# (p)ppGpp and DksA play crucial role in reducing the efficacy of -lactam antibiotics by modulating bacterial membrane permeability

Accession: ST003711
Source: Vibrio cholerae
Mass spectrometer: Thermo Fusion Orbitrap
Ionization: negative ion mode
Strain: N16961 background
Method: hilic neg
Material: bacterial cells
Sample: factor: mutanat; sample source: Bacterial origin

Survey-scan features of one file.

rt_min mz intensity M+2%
20.85 132.057 5.3e3 -
20.88 94.925 3.1e4 -
20.91 248.811 3.0e4 -
20.91 136.923 1.5e4 -
20.91 161.945 1.5e4 -
20.91 426.794 9.4e3 -
20.91 542.660 6.1e3 -
20.91 504.722 5.7e3 -
20.94 304.778 1.5e4 -
20.94 558.634 6.6e3 -
20.94 215.010 4.5e3 -
20.97 134.895 4.8e4 -
20.97 418.724 1.4e4 -
20.97 330.815 1.3e4 -
20.97 133.950 5.2e3 -
20.97 540.662 4.5e3 -
21.00 422.719 9.5e3 -
21.00 148.061 6.1e3 -
21.00 444.682 5.4e3 -
21.03 320.747 2.5e4 -
21.03 324.742 1.4e4 -
21.03 288.804 7.8e3 -
21.03 320.804 7.2e3 -
21.03 340.773 5.3e3 -
21.03 504.704 4.6e3 -
21.06 306.770 1.7e4 -
21.06 420.721 1.6e4 -
21.06 308.768 6.8e3 -
21.06 108.021 6.4e3 -
21.06 326.111 5.3e3 -
21.06 414.850 5.2e3 -
21.09 246.814 4.0e4 -
21.09 169.877 9.7e3 -
21.09 478.680 8.3e3 -
21.09 402.750 7.2e3 -
21.09 474.691 7.2e3 -
21.09 406.745 6.1e3 -
21.09 362.737 5.7e3 -
21.09 370.991 4.9e3 -
21.09 219.176 4.5e3 -
21.09 556.636 4.4e3 -
21.12 90.936 1.9e4 -
21.12 250.809 9.7e3 -
21.12 404.747 9.1e3 -
21.12 200.174 5.9e3 -
21.12 498.649 4.5e3 -
21.15 348.768 1.1e4 -
21.15 382.700 6.7e3 -
21.15 576.658 6.1e3 -
21.15 498.735 4.5e3 -
21.18 144.111 5.6e4 -
21.18 322.744 3.0e4 -
21.21 452.644 6.5e3 -
21.21 436.669 5.8e3 -
21.21 306.853 4.9e3 -
21.21 590.634 4.6e3 -
21.21 187.098 4.4e3 -
21.24 376.713 7.6e3 -
21.24 262.976 4.4e3 -
21.27 127.001 4.0e4 -
21.27 378.705 5.2e3 -
21.27 178.842 5.1e3 -
21.27 206.163 5.1e3 -
21.27 138.970 5.0e3 -
21.27 202.960 4.9e3 -
21.27 166.994 4.6e3 -
21.27 630.521 4.5e3 -
21.30 568.587 7.6e3 -
21.30 375.249 5.0e3 -
21.30 282.783 4.9e3 -
21.30 616.592 4.8e3 -
21.30 452.638 4.6e3 -
21.33 336.778 1.3e4 -
21.33 394.679 1.1e4 -
21.33 552.613 8.9e3 -
21.33 592.631 7.6e3 -
21.33 225.186 6.0e3 -
21.33 532.563 5.8e3 -
21.33 460.656 5.5e3 -
21.33 572.582 5.3e3 -
21.36 554.610 7.6e3 -
21.36 550.620 5.6e3 -
21.36 742.411 4.7e3 -
21.39 396.677 1.8e4 -
21.39 338.775 1.1e4 -
21.39 496.633 5.7e3 -
21.39 194.906 5.3e3 -
21.39 310.935 5.0e3 -
21.39 416.848 4.8e3 -
21.42 304.773 1.4e4 -
21.42 494.654 1.2e4 -
21.42 380.703 9.7e3 -
21.42 452.644 5.3e3 -
21.42 450.646 5.2e3 -
21.42 344.931 4.4e3 -
21.45 470.609 1.7e4 -
21.45 474.604 7.3e3 -
21.48 496.651 8.8e3 -
21.48 394.737 6.0e3 -
21.48 520.696 4.9e3 -
21.50 480.677 5.8e3 -
21.50 542.545 5.2e3 -
21.53 199.170 2.7e4 -
21.53 100.964 5.6e3 -
21.53 458.630 4.6e3 -
21.56 666.481 5.7e3 -
21.56 592.548 4.7e3 -
21.59 108.021 7.5e3 -
21.62 121.039 5.3e3 -
21.62 472.664 5.2e3 -
21.62 400.671 4.7e3 -
21.62 630.522 4.5e3 -
21.65 280.888 9.7e3 -
21.65 646.497 4.7e3 -
21.68 178.842 6.0e3 -
21.68 376.684 5.4e3 -
21.68 434.672 4.9e3 -
21.71 398.731 6.3e3 -
21.71 194.906 5.1e3 -
21.77 85.029 6.0e3 -
21.77 516.701 5.5e3 -
21.77 628.525 5.0e3 -
21.77 507.581 4.8e3 -
21.80 622.469 5.7e3 -
21.80 674.439 5.7e3 -
21.80 157.052 5.0e3 -
21.80 326.111 4.8e3 -
21.80 452.638 4.5e3 -
21.80 594.488 4.4e3 -
21.83 398.674 1.2e4 -
21.83 256.843 8.9e3 -
21.83 466.592 6.8e3 -
21.83 296.919 6.5e3 -
21.83 134.944 6.0e3 -
21.83 598.481 4.9e3 -
21.83 644.501 4.4e3 -
21.86 328.901 5.5e3 -
21.86 80.917 4.6e3 -
21.92 450.617 6.4e3 -
21.92 418.782 4.5e3 -
21.95 212.075 6.8e3 -
21.95 154.947 5.0e3 -
21.95 93.009 4.6e3 -
21.95 430.648 4.4e3 -
21.98 94.925 5.6e4 -
21.98 354.820 6.5e3 -
21.98 144.954 5.2e3 -
21.98 610.461 4.4e3 -
22.01 546.597 5.7e3 -
22.04 470.667 5.6e3 -
22.04 302.746 4.5e3 -
22.07 356.715 4.9e3 -
22.10 540.523 6.2e3 -
22.10 532.563 4.8e3 -
22.10 127.076 4.7e3 -
22.10 594.488 4.4e3 -
22.12 128.959 4.6e4 -
22.12 201.802 9.4e3 -
22.12 169.877 7.0e3 -
22.12 658.466 5.8e3 -
22.12 370.852 5.5e3 -
22.12 332.773 5.0e3 -
22.12 588.525 4.9e3 -
22.12 486.641 4.8e3 -
22.18 195.811 5.3e4 -
22.18 199.805 3.4e4 -
22.24 99.045 5.5e3 -
22.24 206.163 5.1e3 -
22.27 173.551 5.8e3 -
22.27 736.392 4.8e3 -
22.30 162.839 3.2e4 -
22.30 826.298 5.3e3 -
22.33 676.405 5.6e3 -
22.33 682.426 5.2e3 -
22.39 538.525 1.1e4 -
22.39 504.683 5.1e3 -
22.45 638.456 5.7e3 -
22.45 326.111 4.7e3 -
22.48 828.294 4.9e3 -
22.48 200.174 4.5e3 -
22.57 370.991 4.6e3 -
22.57 206.879 4.4e3 -
22.60 664.455 5.9e3 -
22.60 406.763 5.4e3 -
22.69 250.827 4.8e3 -
22.69 132.954 4.6e3 -
22.69 384.884 4.4e3 -
22.72 199.134 5.1e3 -
22.75 650.522 5.9e3 -
22.80 162.839 4.4e4 -
22.83 211.134 4.4e3 -
